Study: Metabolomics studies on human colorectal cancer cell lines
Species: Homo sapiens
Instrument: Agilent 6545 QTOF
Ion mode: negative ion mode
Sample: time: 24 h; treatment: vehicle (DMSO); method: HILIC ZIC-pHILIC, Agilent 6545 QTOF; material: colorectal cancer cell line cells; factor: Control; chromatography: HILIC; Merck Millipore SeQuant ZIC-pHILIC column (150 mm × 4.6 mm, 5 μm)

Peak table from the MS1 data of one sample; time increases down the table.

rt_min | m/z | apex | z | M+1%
12.51 | 189.037 | 2.6e3 | - | -
12.52 | 173.098 | 3.8e3 | - | -
12.54 | 315.081 | 2.1e3 | - | -
12.55 | 231.021 | 4.4e3 | - | -
12.55 | 418.099 | 3.3e3 | - | -
12.55 | 544.991 | 2.3e3 | - | -
12.55 | 231.043 | 2.0e3 | - | -
12.56 | 137.036 | 2.3e3 | - | -
12.57 | 168.028 | 3.3e3 | - | -
12.57 | 117.039 | 2.2e3 | - | -
12.58 | 394.998 | 4.1e3 | - | -
12.58 | 283.164 | 3.1e3 | - | -
12.58 | 397.988 | 2.8e3 | - | -
12.58 | 144.060 | 2.1e3 | - | -
12.59 | 104.048 | 4.2e3 | - | -
12.59 | 372.098 | 1.9e3 | - | -
12.61 | 320.031 | 6.9e3 | - | -
12.61 | 112.028 | 2.2e3 | - | -
12.63 | 560.902 | 5.7e3 | - | -
12.64 | 173.082 | 7.6e3 | - | -
12.64 | 154.054 | 2.2e3 | - | -
12.67 | 603.987 | 2.6e3 | - | -
12.69 | 247.454 | 2.5e3 | - | -
12.69 | 122.982 | 2.4e3 | - | -
12.70 | 325.205 | 2.0e3 | - | -
12.70 | 93.046 | 1.9e3 | - | -
12.72 | 125.005 | 7.3e3 | - | -
12.72 | 187.061 | 3.8e3 | - | -
12.72 | 187.098 | 2.4e3 | - | -
12.75 | 154.037 | 3.9e3 | - | -
12.75 | 326.031 | 3.2e3 | - | -
12.76 | 293.196 | 2.1e3 | - | -
12.76 | 434.102 | 2.0e3 | - | -
12.81 | 188.035 | 6.8e3 | - | -
12.81 | 189.041 | 5.2e3 | - | -
12.81 | 394.997 | 3.7e3 | - | -
12.81 | 188.052 | 3.7e3 | - | -
12.81 | 694.959 | 2.2e3 | - | -
12.82 | 322.030 | 4.0e3 | - | -
12.82 | 127.026 | 2.5e3 | - | -
12.83 | 189.077 | 3.8e3 | - | -
12.83 | 544.991 | 2.4e3 | - | -
12.84 | 603.987 | 2.6e3 | - | -
12.84 | 143.070 | 1.9e3 | - | -
12.85 | 235.972 | 2.8e3 | - | -
12.86 | 418.099 | 3.4e3 | - | -
12.86 | 293.114 | 2.7e3 | - | -
12.86 | 96.990 | 2.3e3 | - | -
12.86 | 138.019 | 2.3e3 | - | -
12.86 | 189.094 | 2.3e3 | - | -
12.86 | 326.050 | 2.0e3 | - | -
12.87 | 113.074 | 5.4e3 | - | -
12.87 | 120.053 | 5.1e3 | - | -
12.87 | 319.076 | 4.5e3 | - | -
12.87 | 313.952 | 2.4e3 | - | -
12.89 | 233.020 | 5.2e3 | - | -
12.89 | 435.106 | 4.6e3 | - | -
12.89 | 233.039 | 2.9e3 | - | -
12.89 | 247.460 | 2.6e3 | - | -
12.89 | 319.098 | 2.1e3 | - | -
12.91 | 324.007 | 1.9e3 | - | -
12.92 | 116.929 | 2.2e3 | - | -
12.95 | 374.113 | 2.1e3 | - | -
12.96 | 377.048 | 2.2e3 | - | -
12.98 | 158.054 | 3.8e3 | - | -
12.98 | 298.913 | 2.1e3 | - | -
12.99 | 204.086 | 3.9e3 | - | -
12.99 | 581.958 | 2.2e3 | - | -
13.00 | 225.065 | 4.0e3 | - | -
13.00 | 173.072 | 2.5e3 | - | -
13.00 | 380.999 | 2.0e3 | - | -
13.00 | 139.018 | 2.0e3 | - | -
13.02 | 225.083 | 2.4e3 | - | -
13.05 | 128.080 | 2.7e3 | - | -
13.05 | 189.038 | 2.6e3 | - | -
13.05 | 92.996 | 2.0e3 | - | -
13.07 | 330.986 | 5.0e3 | - | -
13.07 | 252.034 | 2.5e3 | - | -
13.09 | 187.097 | 5.6e3 | - | -
13.09 | 444.995 | 3.3e3 | - | -
13.10 | 435.105 | 4.2e3 | - | -
13.10 | 187.114 | 2.8e3 | - | -
13.13 | 120.053 | 5.2e3 | - | -
13.13 | 247.456 | 2.5e3 | - | -
13.16 | 174.972 | 2.4e3 | - | -
13.17 | 784.148 | 2.4e3 | - | -
13.19 | 231.087 | 4.1e3 | - | -
13.19 | 416.112 | 2.8e3 | - | -
13.19 | 250.978 | 2.3e3 | - | -
13.20 | 113.036 | 7.9e3 | - | -
13.20 | 394.998 | 4.3e3 | - | -
13.20 | 188.955 | 2.3e3 | - | -
13.21 | 151.041 | 8.1e3 | - | -
13.21 | 132.923 | 5.2e3 | - | -
13.21 | 235.972 | 2.9e3 | - | -
13.21 | 244.906 | 2.1e3 | - | -
13.22 | 189.034 | 2.4e3 | - | -
13.26 | 245.004 | 2.1e3 | - | -
13.27 | 416.111 | 2.7e3 | - | -
13.27 | 294.903 | 2.1e3 | - | -
13.30 | 352.098 | 9.2e3 | - | -
13.32 | 201.077 | 2.3e3 | - | -
13.34 | 544.992 | 2.4e3 | - | -
13.35 | 252.034 | 2.5e3 | - | -
13.37 | 145.050 | 2.0e3 | - | -
13.37 | 215.056 | 2.0e3 | - | -
13.39 | 326.051 | 2.1e3 | - | -
13.40 | 330.979 | 5.1e3 | - | -
13.43 | 191.017 | 2.3e3 | - | -
13.43 | 694.958 | 2.0e3 | - | -
13.44 | 135.045 | 5.0e3 | - | -
13.44 | 204.930 | 2.1e3 | - | -
13.45 | 208.934 | 2.0e3 | - | -
13.45 | 234.954 | 2.0e3 | - | -
13.46 | 373.082 | 2.7e3 | - | -
13.46 | 135.059 | 2.5e3 | - | -
13.47 | 560.900 | 5.6e3 | - | -
13.47 | 143.049 | 3.3e3 | - | -
13.47 | 92.026 | 2.1e3 | - | -
13.48 | 99.045 | 3.5e3 | - | -
13.48 | 180.037 | 2.9e3 | - | -
13.49 | 179.051 | 7.4e3 | - | -
13.51 | 120.053 | 4.5e3 | - | -
13.52 | 245.003 | 2.2e3 | - | -
13.53 | 435.106 | 3.8e3 | - | -
13.53 | 444.995 | 3.3e3 | - | -
13.53 | 132.938 | 3.1e3 | - | -
13.53 | 297.152 | 2.4e3 | - | -
13.54 | 281.002 | 3.4e3 | - | -
13.54 | 310.901 | 2.3e3 | - | -
13.55 | 352.097 | 9.3e3 | - | -
13.58 | 143.035 | 6.6e3 | - | -
13.58 | 115.921 | 5.6e3 | - | -
13.60 | 258.940 | 3.1e3 | - | -
13.60 | 418.099 | 3.0e3 | - | -
13.60 | 255.232 | 2.8e3 | - | -
13.61 | 394.997 | 4.4e3 | - | -
13.62 | 300.041 | 2.1e3 | - | -
13.65 | 560.898 | 5.0e3 | - | -
13.65 | 435.106 | 3.6e3 | - | -
13.66 | 353.100 | 2.5e3 | - | -
13.67 | 603.986 | 2.5e3 | - | -
13.67 | 325.205 | 2.4e3 | - | -
13.67 | 161.045 | 2.0e3 | - | -
13.69 | 544.991 | 2.3e3 | - | -
13.70 | 313.951 | 3.8e3 | - | -
13.72 | 252.034 | 2.0e3 | - | -
13.72 | 300.059 | 1.9e3 | - | -
13.73 | 300.040 | 2.8e3 | - | -
13.73 | 84.009 | 2.1e3 | - | -
13.74 | 174.957 | 4.8e3 | - | -
13.75 | 166.054 | 8.3e3 | 1 | 14
13.75 | 174.971 | 2.7e3 | - | -
13.75 | 416.112 | 2.3e3 | - | -
13.76 | 166.070 | 4.3e3 | - | -
13.78 | 173.082 | 5.0e3 | - | -
13.80 | 294.903 | 2.0e3 | - | -
13.81 | 120.053 | 5.2e3 | - | -
13.81 | 173.098 | 2.8e3 | - | -
13.82 | 352.098 | 7.8e3 | - | -
13.82 | 494.994 | 2.5e3 | - | -
13.84 | 138.942 | 3.0e3 | - | -
13.85 | 188.939 | 5.2e3 | - | -
13.88 | 231.004 | 3.5e3 | - | -
13.88 | 358.879 | 2.0e3 | - | -
13.89 | 174.955 | 3.9e3 | - | -
13.90 | 331.000 | 2.5e3 | - | -
13.91 | 250.976 | 2.5e3 | - | -
13.94 | 469.944 | 2.4e3 | - | -
13.96 | 159.082 | 6.1e3 | - | -
13.96 | 149.060 | 5.7e3 | - | -
13.96 | 418.098 | 3.1e3 | - | -
13.98 | 267.159 | 2.2e3 | - | -
13.98 | 105.019 | 2.2e3 | - | -
13.98 | 261.146 | 2.0e3 | - | -
13.99 | 138.018 | 2.2e3 | - | -
13.99 | 290.057 | 2.0e3 | - | -
14.02 | 255.132 | 3.1e3 | - | -
14.04 | 120.053 | 5.2e3 | - | -
14.04 | 290.036 | 3.9e3 | - | -
14.04 | 111.001 | 2.8e3 | - | -
14.05 | 228.932 | 3.3e3 | - | -
14.05 | 603.986 | 2.8e3 | - | -
14.05 | 205.087 | 2.2e3 | - | -
14.05 | 156.065 | 2.0e3 | - | -
14.06 | 418.100 | 2.7e3 | - | -
14.07 | 239.158 | 3.3e3 | - | -
14.08 | 469.948 | 2.2e3 | - | -
14.08 | 257.939 | 2.0e3 | - | -
14.08 | 430.975 | 1.9e3 | - | -
14.09 | 204.913 | 3.4e3 | - | -
14.09 | 494.995 | 2.5e3 | - | -
14.10 | 560.900 | 5.5e3 | - | -
14.10 | 416.111 | 2.7e3 | - | -
14.10 | 105.032 | 2.0e3 | - | -
14.10 | 139.014 | 1.9e3 | - | -
14.13 | 211.060 | 2.6e3 | - | -
14.13 | 320.895 | 2.5e3 | - | -
14.13 | 203.092 | 2.0e3 | - | -
14.14 | 205.078 | 4.5e3 | - | -
